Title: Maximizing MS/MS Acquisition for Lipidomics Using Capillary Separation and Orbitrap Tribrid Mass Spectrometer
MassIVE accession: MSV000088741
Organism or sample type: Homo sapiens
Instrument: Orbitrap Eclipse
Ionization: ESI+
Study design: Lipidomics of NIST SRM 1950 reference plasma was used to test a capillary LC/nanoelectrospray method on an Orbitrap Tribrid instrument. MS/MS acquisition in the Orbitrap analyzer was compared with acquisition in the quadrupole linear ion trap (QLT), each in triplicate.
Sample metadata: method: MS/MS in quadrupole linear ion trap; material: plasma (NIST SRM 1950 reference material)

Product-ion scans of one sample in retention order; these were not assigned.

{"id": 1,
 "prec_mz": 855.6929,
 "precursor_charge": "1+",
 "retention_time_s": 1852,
 "x": [86.0670, 184.0491, 185.0730, 186.0591, 796.4971],
 "intensity": [5, 100, 30, 15, 4]}

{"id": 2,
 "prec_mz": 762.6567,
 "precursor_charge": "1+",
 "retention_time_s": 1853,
 "x": [184.0690, 185.0331, 186.0611],
 "intensity": [100, 25, 10]}

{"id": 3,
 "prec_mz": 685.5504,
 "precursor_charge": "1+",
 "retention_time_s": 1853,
 "x": [73.0510, 184.0950, 221.0291, 239.0500, 240.1370, 355.0621, 358.9830, 359.9221, 381.2120, 570.5781],
 "intensity": [8, 11, 6, 6, 6, 7, 10, 11, 6, 100]}

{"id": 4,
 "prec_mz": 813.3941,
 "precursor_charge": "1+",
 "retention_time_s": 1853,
 "x": [86.9280, 87.9140, 104.8850, 125.9810, 183.9260, 795.7601],
 "intensity": [35, 11, 8, 10, 100, 3]}

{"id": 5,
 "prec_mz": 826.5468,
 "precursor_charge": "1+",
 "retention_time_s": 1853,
 "x": [86.0920, 147.0001, 184.0910, 185.0770, 186.0220, 623.6111, 645.5620, 769.4380],
 "intensity": [7, 5, 100, 16, 4, 4, 28, 7]}

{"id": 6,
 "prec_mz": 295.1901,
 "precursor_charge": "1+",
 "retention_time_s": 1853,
 "x": [57.0181, 73.0390, 91.0620, 225.0450, 227.0051],
 "intensity": [7, 24, 27, 100, 17]}

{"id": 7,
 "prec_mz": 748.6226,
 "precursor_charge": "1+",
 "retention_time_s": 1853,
 "x": [86.1210, 146.9560, 184.0921, 185.0830, 185.8110, 186.1340, 385.2560, 603.6390, 625.5710],
 "intensity": [4, 21, 100, 18, 3, 4, 4, 10, 30]}

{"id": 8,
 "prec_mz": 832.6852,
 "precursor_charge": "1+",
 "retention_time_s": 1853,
 "x": [85.9911, 146.9971, 184.0090, 185.0961, 282.2770, 387.3550, 627.6340, 649.5950, 652.6610, 773.5720],
 "intensity": [16, 17, 100, 4, 5, 3, 7, 92, 17, 32]}

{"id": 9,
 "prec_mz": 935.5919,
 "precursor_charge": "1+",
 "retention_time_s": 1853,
 "x": [104.0540, 146.9411, 206.0720, 289.9021, 305.9081, 758.6281, 817.7560],
 "intensity": [19, 5, 7, 5, 100, 15, 3]}

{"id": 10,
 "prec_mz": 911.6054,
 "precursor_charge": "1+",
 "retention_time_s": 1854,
 "x": [86.1180, 104.1150, 184.0850, 262.2901, 264.9420, 283.9970, 306.1610, 306.9270, 646.6390, 893.6791],
 "intensity": [22, 33, 100, 18, 16, 65, 15, 18, 25, 19]}

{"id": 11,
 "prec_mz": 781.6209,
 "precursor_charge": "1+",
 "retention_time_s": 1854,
 "x": [86.1171, 146.9841, 184.0150, 185.0681, 576.5931, 597.5240, 598.5701, 722.5560],
 "intensity": [16, 33, 100, 13, 19, 9, 84, 43]}

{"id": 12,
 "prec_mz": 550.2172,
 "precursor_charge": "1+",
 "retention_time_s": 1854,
 "x": [223.0200, 239.0020, 240.0661, 241.0320, 356.6600, 357.0431, 384.7390, 427.0121, 468.8490, 497.2550],
 "intensity": [14, 20, 25, 19, 24, 14, 100, 29, 48, 30]}

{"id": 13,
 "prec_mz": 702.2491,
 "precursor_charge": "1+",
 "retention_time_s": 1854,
 "x": [183.9980, 185.1210, 221.1450, 222.0271, 225.0000, 227.1361, 238.9530, 241.0121, 299.0911, 299.9130],
 "intensity": [100, 13, 11, 8, 13, 11, 11, 16, 10, 9]}

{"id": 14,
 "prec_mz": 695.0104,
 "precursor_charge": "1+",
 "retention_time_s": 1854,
 "x": [358.6910, 428.7670, 443.7730, 470.8000, 512.2960, 512.8870, 527.8970, 544.8710, 555.1180, 586.7921],
 "intensity": [14, 16, 13, 28, 12, 43, 22, 10, 100, 13]}

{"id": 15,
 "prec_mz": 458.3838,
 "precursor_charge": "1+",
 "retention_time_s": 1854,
 "x": [88.0670, 109.0611, 127.0871, 152.8750, 180.9961, 198.9461, 203.1251, 308.2621, 315.2591, 402.2121],
 "intensity": [9, 17, 100, 9, 35, 19, 38, 64, 8, 11]}

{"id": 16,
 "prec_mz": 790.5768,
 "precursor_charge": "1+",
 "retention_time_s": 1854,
 "x": [86.0751, 184.0410, 185.0401, 186.0961],
 "intensity": [5, 100, 26, 14]}

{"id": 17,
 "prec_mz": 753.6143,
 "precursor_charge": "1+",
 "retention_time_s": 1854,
 "x": [86.1100, 184.1060, 185.0540, 186.0170, 570.5880],
 "intensity": [4, 100, 27, 12, 5]}

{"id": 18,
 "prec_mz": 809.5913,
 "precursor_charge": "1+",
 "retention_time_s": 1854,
 "x": [86.0900, 146.9760, 184.0201, 184.9900, 604.6210, 626.6560, 750.6570],
 "intensity": [10, 7, 100, 12, 4, 67, 46]}

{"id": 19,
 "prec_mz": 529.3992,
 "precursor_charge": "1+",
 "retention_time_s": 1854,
 "x": [86.0891, 184.0381, 511.4290],
 "intensity": [4, 100, 20]}

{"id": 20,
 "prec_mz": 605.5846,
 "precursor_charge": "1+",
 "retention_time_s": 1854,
 "x": [69.0050, 80.9990, 83.0990, 95.0610, 97.0510, 265.2640, 299.3141, 346.3800, 570.5970, 587.6630],
 "intensity": [4, 7, 7, 12, 5, 6, 87, 100, 73, 5]}

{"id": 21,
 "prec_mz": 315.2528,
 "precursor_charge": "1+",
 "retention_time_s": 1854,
 "x": [54.9530, 56.9651, 71.0430, 81.0831, 91.0321, 121.0800, 139.1190, 149.0081, 203.1070, 226.0860],
 "intensity": [38, 40, 33, 29, 31, 56, 100, 33, 92, 36]}

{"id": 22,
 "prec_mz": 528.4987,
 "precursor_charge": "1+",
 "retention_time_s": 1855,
 "x": [86.0501, 102.0950, 104.0620, 184.0960, 283.1280, 510.4250],
 "intensity": [4, 100, 20, 27, 5, 7]}

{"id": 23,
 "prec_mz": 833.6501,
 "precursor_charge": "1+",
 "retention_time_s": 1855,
 "x": [86.1010, 146.9230, 184.0560, 185.0491, 628.5891, 649.6151, 650.6380, 653.5590, 653.8710, 774.5991],
 "intensity": [12, 11, 46, 8, 7, 7, 100, 7, 4, 46]}

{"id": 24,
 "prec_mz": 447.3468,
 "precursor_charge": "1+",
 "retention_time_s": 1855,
 "x": [56.9751, 71.0290, 73.0101, 85.0600, 99.1200, 148.9360, 149.9890, 166.8730, 343.9810, 362.0360],
 "intensity": [44, 43, 30, 25, 20, 100, 50, 17, 21, 68]}

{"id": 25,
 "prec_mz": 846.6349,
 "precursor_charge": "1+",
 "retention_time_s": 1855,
 "x": [85.9740, 184.0661, 185.0460, 186.1000, 286.2511, 663.6590, 787.5071],
 "intensity": [5, 100, 9, 9, 6, 13, 20]}

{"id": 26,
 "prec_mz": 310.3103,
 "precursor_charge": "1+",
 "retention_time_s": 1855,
 "x": [54.9610, 56.9490, 59.0000, 69.0510, 83.1100, 97.0980, 101.0430, 109.0880, 111.0381, 134.9541],
 "intensity": [21, 53, 88, 39, 26, 40, 100, 23, 31, 28]}

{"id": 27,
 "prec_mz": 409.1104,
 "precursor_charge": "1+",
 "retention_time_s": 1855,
 "x": [56.9640, 71.0050, 97.0230, 122.9610, 137.0860, 228.9301, 231.2590, 270.9720, 349.0641, 391.2850],
 "intensity": [8, 6, 5, 8, 5, 100, 5, 66, 6, 6]}

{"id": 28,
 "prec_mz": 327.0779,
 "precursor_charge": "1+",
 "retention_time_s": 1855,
 "x": [56.9561, 73.0451, 90.9840, 98.9240, 153.9891, 221.0901, 224.9731, 233.9681, 239.1210, 252.0421],
 "intensity": [9, 10, 7, 31, 8, 100, 34, 9, 99, 9]}

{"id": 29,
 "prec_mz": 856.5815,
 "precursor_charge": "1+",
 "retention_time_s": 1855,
 "x": [86.0550, 184.0480, 673.5681, 797.6201],
 "intensity": [7, 100, 28, 11]}

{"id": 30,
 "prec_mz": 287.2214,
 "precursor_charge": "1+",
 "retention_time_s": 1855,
 "x": [54.9410, 57.0431, 68.9731, 81.0341, 98.9280, 111.0650, 125.0260, 161.0861, 218.0670, 269.0480],
 "intensity": [29, 15, 32, 16, 100, 34, 15, 20, 14, 26]}

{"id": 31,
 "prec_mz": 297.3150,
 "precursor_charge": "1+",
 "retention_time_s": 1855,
 "x": [54.9520, 57.0201, 69.0160, 73.0770, 81.0301, 91.0500, 225.0260, 226.0860, 227.0340, 228.9590],
 "intensity": [37, 27, 15, 29, 28, 15, 45, 17, 100, 16]}

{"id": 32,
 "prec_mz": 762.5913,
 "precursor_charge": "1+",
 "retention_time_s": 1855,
 "x": [86.0960, 184.0000, 185.0320, 186.0531],
 "intensity": [4, 100, 24, 11]}

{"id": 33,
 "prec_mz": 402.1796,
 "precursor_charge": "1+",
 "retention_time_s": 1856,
 "x": [99.0230, 221.1800, 222.0851, 224.9561, 226.0430, 239.0450, 240.0051, 295.1440, 296.1451, 300.0640],
 "intensity": [37, 44, 58, 79, 100, 64, 69, 28, 84, 44]}

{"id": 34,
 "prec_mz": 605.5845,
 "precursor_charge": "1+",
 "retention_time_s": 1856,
 "x": [81.0670, 83.0801, 95.0990, 97.0170, 299.2900, 300.3170, 346.2931, 347.3980, 571.6381, 588.7090],
 "intensity": [9, 11, 8, 8, 58, 49, 44, 62, 100, 7]}

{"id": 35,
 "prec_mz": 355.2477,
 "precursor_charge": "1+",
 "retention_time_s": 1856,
 "x": [56.9600, 67.0440, 73.0500, 91.0500, 94.9690, 249.1210, 267.2021, 269.0100, 277.1040, 285.0471],
 "intensity": [19, 6, 58, 91, 5, 13, 10, 19, 7, 100]}

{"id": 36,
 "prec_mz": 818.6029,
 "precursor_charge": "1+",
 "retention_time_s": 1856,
 "x": [184.0721, 185.0650, 186.1140, 635.5480, 759.5850],
 "intensity": [100, 13, 4, 8, 10]}

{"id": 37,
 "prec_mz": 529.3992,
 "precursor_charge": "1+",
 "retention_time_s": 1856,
 "x": [86.0890, 102.1350, 104.0750, 105.0491, 123.1360, 184.0611, 185.0881, 369.2661, 512.4351, 513.4560],
 "intensity": [9, 7, 74, 16, 5, 100, 23, 13, 23, 5]}

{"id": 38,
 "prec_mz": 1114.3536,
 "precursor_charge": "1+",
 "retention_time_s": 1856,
 "x": [148.9590, 225.1961, 284.9530, 298.6770, 299.0280, 341.1581, 355.0050, 358.9731, 428.8881, 429.2561],
 "intensity": [16, 11, 35, 10, 54, 11, 100, 53, 23, 11]}

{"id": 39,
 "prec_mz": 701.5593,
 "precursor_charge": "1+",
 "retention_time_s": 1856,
 "x": [184.0020, 185.0541, 222.9100, 227.1190, 239.0041, 241.0911, 300.0800, 301.1540, 371.3110, 578.6860],
 "intensity": [100, 23, 3, 4, 7, 5, 6, 4, 4, 4]}

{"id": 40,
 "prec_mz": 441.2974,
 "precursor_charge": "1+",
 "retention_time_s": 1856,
 "x": [81.0480, 99.0960, 111.0821, 158.9390, 181.0440, 265.2750, 351.9340, 352.3091, 381.3551, 385.1181],
 "intensity": [8, 100, 8, 14, 9, 8, 22, 13, 20, 9]}

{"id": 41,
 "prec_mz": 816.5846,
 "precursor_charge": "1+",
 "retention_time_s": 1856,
 "x": [86.0510, 184.0970, 185.0441, 186.0480],
 "intensity": [5, 100, 25, 13]}

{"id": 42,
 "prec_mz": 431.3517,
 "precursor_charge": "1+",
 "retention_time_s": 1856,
 "x": [56.9690, 82.9700, 90.9900, 151.0401, 162.9321, 165.0270, 166.2051, 167.0360, 221.1221, 361.0370],
 "intensity": [20, 18, 20, 20, 18, 33, 23, 100, 18, 51]}

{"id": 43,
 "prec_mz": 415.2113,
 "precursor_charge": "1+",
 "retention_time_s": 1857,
 "x": [73.0140, 74.0860, 90.8690, 110.9270, 119.1100, 120.1121, 146.9860, 202.1381, 344.8671, 345.9980],
 "intensity": [5, 4, 5, 3, 100, 57, 3, 4, 4, 13]}

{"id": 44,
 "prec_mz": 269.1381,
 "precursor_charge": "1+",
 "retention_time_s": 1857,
 "x": [54.9640, 57.0240, 69.0830, 71.0230, 88.0240, 95.0911, 99.1180, 109.0560, 158.0390, 252.1221],
 "intensity": [69, 87, 22, 44, 21, 27, 100, 20, 48, 18]}

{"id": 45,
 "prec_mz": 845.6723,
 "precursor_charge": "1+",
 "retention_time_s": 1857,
 "x": [86.0430, 184.1390, 185.0700, 186.0401, 662.6870],
 "intensity": [8, 100, 28, 14, 6]}

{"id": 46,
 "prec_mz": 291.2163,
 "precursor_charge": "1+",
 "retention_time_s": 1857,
 "x": [56.9320, 71.0400, 85.0330, 105.0481, 109.0680, 121.0770, 123.0680, 149.0310, 179.1721, 196.9230],
 "intensity": [34, 28, 41, 45, 30, 100, 60, 26, 34, 37]}

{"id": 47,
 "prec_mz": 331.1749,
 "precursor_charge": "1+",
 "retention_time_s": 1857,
 "x": [57.0060, 71.0500, 85.0460, 91.0640, 95.0870, 99.0421, 108.0130, 149.0521, 270.8660, 313.2321],
 "intensity": [14, 17, 8, 9, 11, 100, 14, 11, 12, 11]}

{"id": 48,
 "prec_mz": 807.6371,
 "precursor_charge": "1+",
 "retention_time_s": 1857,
 "x": [86.0861, 146.9411, 183.9821, 185.0141, 624.6301, 748.5621],
 "intensity": [7, 4, 100, 14, 17, 8]}

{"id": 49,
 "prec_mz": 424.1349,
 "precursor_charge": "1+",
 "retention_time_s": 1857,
 "x": [56.9441, 99.0310, 123.0800, 202.0170, 239.1271, 284.8070, 352.2460, 354.0200, 364.3101, 424.1311],
 "intensity": [7, 100, 5, 5, 6, 9, 5, 14, 5, 11]}

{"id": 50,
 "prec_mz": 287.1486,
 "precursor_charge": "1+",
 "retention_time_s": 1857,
 "x": [54.9540, 56.9790, 69.0270, 99.0200, 109.1160, 111.1060, 121.0831, 123.1541, 268.9990, 270.8831],
 "intensity": [25, 24, 55, 100, 19, 38, 16, 31, 21, 16]}

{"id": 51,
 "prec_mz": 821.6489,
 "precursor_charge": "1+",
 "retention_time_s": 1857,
 "x": [86.1190, 146.8461, 184.0720, 185.0770, 638.6420, 762.6420],
 "intensity": [8, 6, 100, 16, 56, 32]}

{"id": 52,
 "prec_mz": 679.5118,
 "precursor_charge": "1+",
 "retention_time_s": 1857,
 "x": [118.8631, 184.0911, 337.1920, 339.2711, 363.1500, 487.2050, 511.3230, 567.3080, 623.5330, 661.5031],
 "intensity": [19, 43, 16, 15, 18, 17, 78, 30, 18, 100]}

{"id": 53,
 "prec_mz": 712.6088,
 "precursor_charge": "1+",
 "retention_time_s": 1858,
 "x": [84.9930, 95.0750, 425.3810, 439.3380, 453.4600, 565.3470, 565.6791, 570.6050, 571.5200, 571.9440],
 "intensity": [18, 17, 85, 59, 17, 25, 82, 16, 100, 26]}

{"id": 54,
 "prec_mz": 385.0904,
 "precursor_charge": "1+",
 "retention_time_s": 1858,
 "x": [148.9780, 167.1011, 221.1190, 222.0710, 225.0681, 226.0681, 238.9700, 239.9130, 300.1320, 357.7300],
 "intensity": [25, 23, 32, 48, 85, 84, 30, 33, 25, 100]}

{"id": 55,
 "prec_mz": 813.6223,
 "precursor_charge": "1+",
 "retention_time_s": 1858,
 "x": [183.9380],
 "intensity": [100]}

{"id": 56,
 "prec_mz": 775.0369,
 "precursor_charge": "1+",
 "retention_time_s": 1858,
 "x": [184.0840, 184.9490, 314.3520, 315.2961, 467.9320, 482.8200, 509.8740, 513.9410, 577.8420, 715.0521],
 "intensity": [40, 3, 53, 100, 4, 4, 4, 3, 3, 4]}

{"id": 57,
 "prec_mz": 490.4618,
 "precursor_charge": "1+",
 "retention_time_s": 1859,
 "x": [94.9781, 99.0370, 100.0930, 123.1021, 151.0620, 207.1160, 267.2900, 360.7590, 361.2831, 417.3611],
 "intensity": [34, 8, 4, 4, 7, 10, 5, 3, 100, 17]}

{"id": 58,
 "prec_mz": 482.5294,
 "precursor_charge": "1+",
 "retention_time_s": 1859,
 "x": [71.0251, 88.9830, 97.0071, 104.0880, 184.0710, 354.8950, 356.7281, 371.0521, 398.3981, 398.8680],
 "intensity": [44, 36, 41, 81, 80, 42, 53, 49, 50, 100]}

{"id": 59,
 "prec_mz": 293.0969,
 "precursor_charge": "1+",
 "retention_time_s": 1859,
 "x": [57.0431, 58.9201, 71.0110, 101.0340, 121.0360, 122.9731, 149.0200, 197.0630, 251.1461, 275.2650],
 "intensity": [15, 14, 10, 67, 7, 100, 27, 9, 9, 10]}

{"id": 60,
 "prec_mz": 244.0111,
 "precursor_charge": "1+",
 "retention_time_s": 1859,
 "x": [73.0120, 81.0790, 95.0230, 112.0150, 114.0611, 159.8970, 188.0341, 215.7750, 216.1290, 226.0780],
 "intensity": [100, 16, 16, 25, 13, 94, 48, 13, 35, 19]}

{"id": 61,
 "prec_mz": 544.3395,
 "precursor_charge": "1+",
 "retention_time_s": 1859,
 "x": [86.0400, 104.1070, 183.9901, 355.2410, 383.2830, 426.1851, 472.4451, 485.2720, 526.4060, 527.6071],
 "intensity": [5, 61, 100, 13, 8, 5, 5, 18, 16, 6]}

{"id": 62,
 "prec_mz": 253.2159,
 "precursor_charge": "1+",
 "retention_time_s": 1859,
 "x": [56.9271, 69.0060, 81.0390, 95.1200, 98.9350, 123.1020, 141.1210, 179.0780, 197.0831, 211.1731],
 "intensity": [75, 36, 34, 62, 92, 48, 47, 30, 100, 39]}

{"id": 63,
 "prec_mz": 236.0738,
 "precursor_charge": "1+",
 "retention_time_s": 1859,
 "x": [55.9431, 56.9510, 57.9800, 95.1040, 104.0591, 104.9931, 140.9641, 179.1200, 180.0800, 219.0390],
 "intensity": [18, 47, 20, 52, 22, 11, 53, 12, 54, 100]}

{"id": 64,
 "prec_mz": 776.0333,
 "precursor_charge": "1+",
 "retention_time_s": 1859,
 "x": [184.0380, 316.3690, 384.7981, 426.8500, 468.8500, 510.8560, 514.8710, 542.9531, 578.9260, 715.9880],
 "intensity": [77, 47, 52, 72, 64, 100, 61, 63, 40, 65]}

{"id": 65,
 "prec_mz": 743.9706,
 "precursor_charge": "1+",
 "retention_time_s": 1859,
 "x": [184.0930, 412.7970, 427.9370, 454.8721, 496.8730, 511.9260, 525.8510, 538.9020, 578.8821, 620.9100],
 "intensity": [100, 32, 15, 32, 32, 52, 22, 61, 15, 64]}

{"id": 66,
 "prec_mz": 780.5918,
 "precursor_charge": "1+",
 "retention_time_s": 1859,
 "x": [86.0940, 146.9250, 184.0121, 465.2751, 575.6370, 597.5480, 721.5781],
 "intensity": [20, 40, 93, 5, 31, 100, 46]}

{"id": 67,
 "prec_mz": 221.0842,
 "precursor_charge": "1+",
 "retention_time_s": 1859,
 "x": [44.9330, 57.0331, 72.9940, 75.0021, 93.0591, 95.0861, 121.1371, 148.9490, 181.0601, 209.0510],
 "intensity": [6, 5, 24, 11, 11, 6, 7, 100, 6, 9]}

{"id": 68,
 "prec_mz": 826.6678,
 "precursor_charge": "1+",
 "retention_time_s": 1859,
 "x": [86.0840, 146.9210, 184.0190, 185.0410, 623.5480, 645.5930, 769.5580],
 "intensity": [8, 5, 100, 15, 6, 34, 13]}

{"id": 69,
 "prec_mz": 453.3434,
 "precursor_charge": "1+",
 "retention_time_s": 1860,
 "x": [66.9170, 71.0221, 80.9690, 95.0421, 149.1771, 209.2050, 210.0921, 397.1750, 417.2880, 435.3000],
 "intensity": [13, 16, 14, 36, 11, 25, 33, 14, 10, 100]}

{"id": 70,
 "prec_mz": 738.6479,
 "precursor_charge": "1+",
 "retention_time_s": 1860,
 "x": [86.0321, 183.9971, 184.9940, 185.9931, 313.2120, 467.3620, 551.4920, 599.5240, 618.0050],
 "intensity": [4, 100, 16, 7, 6, 9, 5, 15, 4]}

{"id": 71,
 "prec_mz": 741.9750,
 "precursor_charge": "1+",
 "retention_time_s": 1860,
 "x": [184.0901, 411.6711, 453.7761, 468.7590, 495.7671, 510.9580, 537.9490, 579.7330, 618.9241, 619.8680],
 "intensity": [100, 11, 17, 8, 14, 11, 35, 10, 6, 33]}

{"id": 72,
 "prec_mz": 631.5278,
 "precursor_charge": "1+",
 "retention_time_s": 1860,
 "x": [95.0930, 109.0850, 262.1250, 263.2971, 264.2950, 265.2851, 282.1360, 390.3370, 391.3751, 613.6151],
 "intensity": [5, 5, 7, 17, 32, 23, 4, 5, 6, 100]}

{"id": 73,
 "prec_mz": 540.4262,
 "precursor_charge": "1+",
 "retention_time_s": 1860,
 "x": [102.1141, 132.9681, 202.0600, 284.3120, 300.2760, 300.9670, 334.7440, 335.1620, 340.2910, 439.7121],
 "intensity": [11, 6, 8, 7, 8, 7, 11, 8, 100, 7]}

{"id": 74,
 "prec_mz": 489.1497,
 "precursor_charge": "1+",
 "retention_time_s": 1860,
 "x": [105.0460, 119.1160, 122.9820, 241.1540, 255.0370, 319.1500, 400.8311, 401.3040, 411.1360, 418.7960],
 "intensity": [100, 22, 67, 34, 27, 18, 27, 18, 48, 29]}

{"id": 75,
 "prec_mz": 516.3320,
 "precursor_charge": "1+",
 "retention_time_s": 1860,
 "x": [85.0660, 88.0031, 90.0740, 102.1301, 118.9850, 127.0050, 327.3630, 355.1560, 404.2641, 415.0780],
 "intensity": [8, 8, 8, 100, 43, 14, 24, 45, 9, 7]}

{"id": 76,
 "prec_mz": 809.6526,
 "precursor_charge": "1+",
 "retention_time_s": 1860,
 "x": [86.1091, 146.9471, 184.0540, 185.0950, 604.5630, 626.6570, 750.6670],
 "intensity": [12, 10, 100, 13, 6, 85, 61]}

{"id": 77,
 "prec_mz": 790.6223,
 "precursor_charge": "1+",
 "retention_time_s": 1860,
 "x": [86.1131, 184.0661, 185.0921, 186.0560, 731.5550],
 "intensity": [4, 100, 27, 14, 3]}

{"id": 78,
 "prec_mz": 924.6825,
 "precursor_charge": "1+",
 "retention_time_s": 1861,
 "x": [83.0540, 86.0871, 97.0960, 146.9850, 719.6561, 741.7161, 865.7031],
 "intensity": [4, 17, 4, 18, 9, 67, 100]}

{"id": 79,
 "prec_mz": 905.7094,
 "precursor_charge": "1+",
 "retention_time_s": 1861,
 "x": [86.1070, 184.0571, 185.0450, 186.0520],
 "intensity": [6, 100, 29, 16]}

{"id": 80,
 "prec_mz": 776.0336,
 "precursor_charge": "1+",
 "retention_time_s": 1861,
 "x": [184.0870, 428.9761, 470.7920, 485.4571, 511.8170, 512.8820, 516.6771, 544.9420, 608.0891, 717.8721],
 "intensity": [50, 39, 53, 27, 30, 100, 48, 41, 47, 51]}

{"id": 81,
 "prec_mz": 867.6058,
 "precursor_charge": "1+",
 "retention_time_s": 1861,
 "x": [147.0020, 184.0570, 185.0940, 599.6470, 643.4830, 699.5040, 723.4860, 755.5560, 782.5601, 811.6330],
 "intensity": [4, 37, 6, 10, 38, 76, 6, 100, 7, 78]}

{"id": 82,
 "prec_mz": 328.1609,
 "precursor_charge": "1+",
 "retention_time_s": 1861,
 "x": [56.9781, 72.9590, 95.0271, 98.9240, 153.0130, 221.0291, 225.0470, 230.0800, 233.9210, 239.0591],
 "intensity": [16, 9, 7, 19, 7, 100, 41, 6, 8, 98]}

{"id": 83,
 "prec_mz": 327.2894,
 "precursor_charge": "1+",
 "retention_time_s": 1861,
 "x": [56.9961, 81.0900, 83.0620, 95.0660, 97.0620, 98.9660, 153.0950, 174.9140, 233.0130, 250.9991],
 "intensity": [34, 11, 13, 27, 11, 100, 33, 16, 43, 23]}

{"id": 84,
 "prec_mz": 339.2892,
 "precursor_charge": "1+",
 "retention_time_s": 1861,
 "x": [54.9790, 56.9661, 69.0080, 71.0760, 81.1070, 83.0770, 95.0441, 97.0991, 109.1250, 121.0910],
 "intensity": [57, 93, 98, 52, 78, 100, 85, 95, 60, 52]}

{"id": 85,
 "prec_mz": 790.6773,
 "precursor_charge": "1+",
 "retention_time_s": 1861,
 "x": [86.0540, 184.1410, 185.1131, 186.0810, 731.5760, 790.6691],
 "intensity": [5, 100, 24, 13, 3, 6]}

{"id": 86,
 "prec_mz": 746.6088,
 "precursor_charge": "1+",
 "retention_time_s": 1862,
 "x": [86.0531, 146.8781, 184.0791, 185.0361, 287.2870, 606.6130, 623.4480],
 "intensity": [4, 5, 100, 17, 4, 5, 7]}

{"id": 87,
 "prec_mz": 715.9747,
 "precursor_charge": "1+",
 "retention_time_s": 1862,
 "x": [384.7031, 426.7820, 441.7570, 468.8581, 483.7840, 510.9180, 514.9431, 542.8561, 578.9061, 606.0311],
 "intensity": [93, 76, 44, 75, 33, 100, 48, 35, 61, 39]}

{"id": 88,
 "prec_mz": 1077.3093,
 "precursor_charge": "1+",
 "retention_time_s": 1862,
 "x": [198.0981, 269.9370, 314.2540, 548.4211, 627.5850, 666.4560, 720.2060, 776.8740, 806.9820, 1060.3220],
 "intensity": [21, 36, 96, 23, 17, 17, 16, 33, 25, 100]}

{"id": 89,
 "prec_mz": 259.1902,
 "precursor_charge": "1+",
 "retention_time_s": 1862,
 "x": [69.0490, 99.0830, 100.9161, 111.0870, 122.9800, 128.9750, 175.1440, 185.1430, 198.9830, 217.1510],
 "intensity": [64, 100, 72, 78, 100, 93, 65, 58, 61, 62]}

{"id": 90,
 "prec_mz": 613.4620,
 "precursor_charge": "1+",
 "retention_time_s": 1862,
 "x": [264.2810, 265.2461, 313.3140, 314.2621, 339.3840, 340.3370, 445.2751, 501.3830, 557.4431, 578.5751],
 "intensity": [71, 47, 68, 70, 29, 48, 35, 32, 36, 100]}

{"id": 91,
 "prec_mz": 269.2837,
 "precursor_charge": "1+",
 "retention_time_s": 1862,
 "x": [54.9421, 57.0331, 68.9661, 80.9850, 83.0350, 97.0710, 99.0061],
 "intensity": [30, 7, 5, 4, 5, 4, 100]}

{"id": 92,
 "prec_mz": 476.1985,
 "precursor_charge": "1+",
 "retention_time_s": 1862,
 "x": [142.0390, 223.1370, 225.0690, 227.0491, 240.0961, 241.1210, 298.1910, 301.0661, 301.9480, 372.1430],
 "intensity": [100, 20, 19, 21, 19, 19, 19, 21, 28, 24]}

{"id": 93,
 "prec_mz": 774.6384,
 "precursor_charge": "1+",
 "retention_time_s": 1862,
 "x": [146.9431, 184.0450, 185.0081, 315.3741, 426.8880, 510.9450, 570.6411, 592.6060, 634.6660, 716.6530],
 "intensity": [58, 100, 14, 48, 10, 17, 40, 98, 20, 53]}

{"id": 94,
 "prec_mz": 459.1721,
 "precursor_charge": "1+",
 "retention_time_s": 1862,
 "x": [149.0220, 159.0381, 167.0051, 221.0880, 225.0511, 225.9671, 239.0180, 240.2030, 300.0240, 383.3831],
 "intensity": [57, 100, 70, 55, 97, 58, 73, 52, 66, 86]}

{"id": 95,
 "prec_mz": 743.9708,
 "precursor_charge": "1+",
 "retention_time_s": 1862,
 "x": [86.0670, 184.0410, 355.8311, 428.8451, 470.5500, 497.6880, 512.8020, 539.7880, 621.7761],
 "intensity": [6, 100, 3, 5, 3, 4, 3, 9, 12]}

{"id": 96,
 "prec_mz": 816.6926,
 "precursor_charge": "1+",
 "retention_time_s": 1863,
 "x": [86.1080, 184.1180, 185.1221, 186.0630],
 "intensity": [5, 100, 22, 14]}

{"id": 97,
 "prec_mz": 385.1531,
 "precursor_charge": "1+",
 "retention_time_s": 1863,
 "x": [91.0661, 148.9740, 221.1120, 223.0311, 225.0480, 225.9860, 227.0331, 239.0990, 241.0250, 301.0420],
 "intensity": [23, 27, 34, 33, 51, 24, 100, 25, 36, 27]}

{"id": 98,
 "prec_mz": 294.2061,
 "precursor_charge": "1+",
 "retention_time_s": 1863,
 "x": [57.0430, 100.9910, 123.0580, 161.1380, 165.0570, 175.1430, 179.0010, 203.1550, 221.1060, 238.1370],
 "intensity": [23, 8, 12, 44, 19, 11, 9, 41, 100, 9]}

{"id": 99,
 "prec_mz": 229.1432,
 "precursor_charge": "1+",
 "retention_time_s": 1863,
 "x": [56.9630, 69.0850, 83.0151, 95.0480, 100.1050, 105.0200, 107.9721, 114.9770, 150.9600, 173.1080],
 "intensity": [30, 64, 41, 33, 100, 31, 88, 38, 73, 33]}

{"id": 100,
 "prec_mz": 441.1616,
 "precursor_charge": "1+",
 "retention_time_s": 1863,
 "x": [99.0820, 109.1170, 111.0380, 135.0421, 158.9670, 265.1360, 352.1620, 370.7040, 381.3380, 385.1830],
 "intensity": [100, 14, 10, 9, 15, 9, 49, 9, 33, 19]}

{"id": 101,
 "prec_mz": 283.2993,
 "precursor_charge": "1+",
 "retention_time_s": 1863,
 "x": [54.9530, 56.9411, 69.0240, 88.0731, 142.0621],
 "intensity": [11, 4, 3, 39, 100]}

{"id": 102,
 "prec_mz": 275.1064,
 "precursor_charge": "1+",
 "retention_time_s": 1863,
 "x": [56.9240, 95.0520, 105.0550, 109.0131, 123.0250, 135.1280, 165.0971, 197.0310, 201.0800, 257.1431],
 "intensity": [27, 20, 100, 25, 45, 19, 24, 64, 21, 56]}

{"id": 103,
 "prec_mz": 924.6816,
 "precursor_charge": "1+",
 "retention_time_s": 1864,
 "x": [85.9791, 146.8681, 184.1760, 721.6671, 742.6850, 743.5840, 744.0590, 866.5610, 867.7120, 909.2070],
 "intensity": [12, 15, 11, 9, 9, 56, 6, 8, 100, 4]}

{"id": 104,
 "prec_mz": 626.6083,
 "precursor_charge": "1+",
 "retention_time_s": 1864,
 "x": [95.0580, 109.0841, 239.0550, 268.3180, 286.2640, 327.2961, 339.3210, 340.1420, 591.6351, 608.6321],
 "intensity": [8, 5, 6, 9, 6, 100, 69, 8, 68, 13]}

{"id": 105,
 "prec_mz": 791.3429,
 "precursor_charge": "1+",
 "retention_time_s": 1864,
 "x": [184.0800, 264.2791, 282.2940, 315.3460, 612.6760, 614.6931, 630.6760],
 "intensity": [23, 100, 8, 4, 9, 6, 6]}

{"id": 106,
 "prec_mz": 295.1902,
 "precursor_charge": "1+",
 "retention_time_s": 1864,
 "x": [57.0521, 73.0281, 91.0301, 225.0211, 227.0800],
 "intensity": [8, 21, 23, 100, 15]}

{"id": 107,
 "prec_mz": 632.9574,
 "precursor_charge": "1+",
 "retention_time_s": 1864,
 "x": [265.3150, 266.3330, 282.2760, 283.2600, 354.7371, 382.7591, 397.6620, 466.8260, 550.8200, 614.7340],
 "intensity": [100, 36, 16, 17, 19, 30, 16, 28, 20, 22]}

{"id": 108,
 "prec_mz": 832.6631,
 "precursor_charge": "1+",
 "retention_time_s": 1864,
 "x": [86.1141, 146.9731, 184.0440, 651.6860, 775.6061],
 "intensity": [6, 3, 100, 14, 7]}

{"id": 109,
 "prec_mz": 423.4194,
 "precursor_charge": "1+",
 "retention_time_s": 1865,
 "x": [56.9910, 68.9870, 71.0240, 97.1030, 109.1120, 111.0731, 125.0360, 149.0860, 153.0531, 209.2531],
 "intensity": [100, 77, 73, 90, 80, 74, 58, 81, 54, 73]}

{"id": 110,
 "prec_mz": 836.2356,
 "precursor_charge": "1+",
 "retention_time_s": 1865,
 "x": [86.0610, 184.0220, 299.1000, 301.1170, 355.1220, 356.0620, 357.0351, 359.1180, 653.6661, 777.7161],
 "intensity": [9, 100, 6, 6, 7, 6, 11, 6, 47, 31]}

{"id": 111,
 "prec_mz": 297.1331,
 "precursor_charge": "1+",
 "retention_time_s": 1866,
 "x": [54.9541, 57.0400, 73.0840, 81.0061, 91.0280, 224.9970, 226.0740, 226.9830, 229.0220, 283.0160],
 "intensity": [26, 26, 31, 20, 23, 46, 22, 100, 15, 15]}

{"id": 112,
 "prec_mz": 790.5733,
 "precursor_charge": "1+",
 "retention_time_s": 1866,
 "x": [86.0660, 184.0090, 185.0311, 186.0730, 666.7291],
 "intensity": [4, 100, 20, 11, 15]}

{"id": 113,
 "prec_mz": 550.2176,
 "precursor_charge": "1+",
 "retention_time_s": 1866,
 "x": [223.0860, 240.1020, 241.0331, 301.1960, 356.7910, 384.7100, 426.8970, 441.2291, 468.8850, 497.2940],
 "intensity": [12, 19, 17, 12, 34, 100, 67, 12, 30, 23]}

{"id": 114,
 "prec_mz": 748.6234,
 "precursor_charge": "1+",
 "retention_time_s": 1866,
 "x": [86.0200, 184.0950, 185.0500, 385.2560, 607.6530, 624.6540],
 "intensity": [4, 100, 8, 3, 20, 6]}

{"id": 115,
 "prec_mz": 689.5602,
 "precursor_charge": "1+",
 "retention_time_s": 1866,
 "x": [86.0610, 184.0621, 671.6290],
 "intensity": [5, 100, 5]}

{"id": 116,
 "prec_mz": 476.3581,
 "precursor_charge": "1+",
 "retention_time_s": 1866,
 "x": [73.0051, 149.0710, 166.9751, 221.0730, 225.0650, 239.0250, 295.1121, 299.0171, 369.0760, 381.3091],
 "intensity": [13, 52, 48, 77, 82, 100, 69, 91, 81, 20]}

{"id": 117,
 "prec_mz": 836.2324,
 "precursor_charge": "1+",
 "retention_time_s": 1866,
 "x": [86.0950, 184.0650, 184.9740, 300.9570, 355.9901, 357.0180, 358.0551, 653.6130, 654.6100, 778.7320],
 "intensity": [9, 100, 15, 6, 7, 18, 10, 7, 31, 19]}

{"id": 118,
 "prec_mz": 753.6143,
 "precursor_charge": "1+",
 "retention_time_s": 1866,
 "x": [86.0650, 184.0901, 185.0380, 186.0700, 570.6240],
 "intensity": [4, 100, 29, 13, 6]}
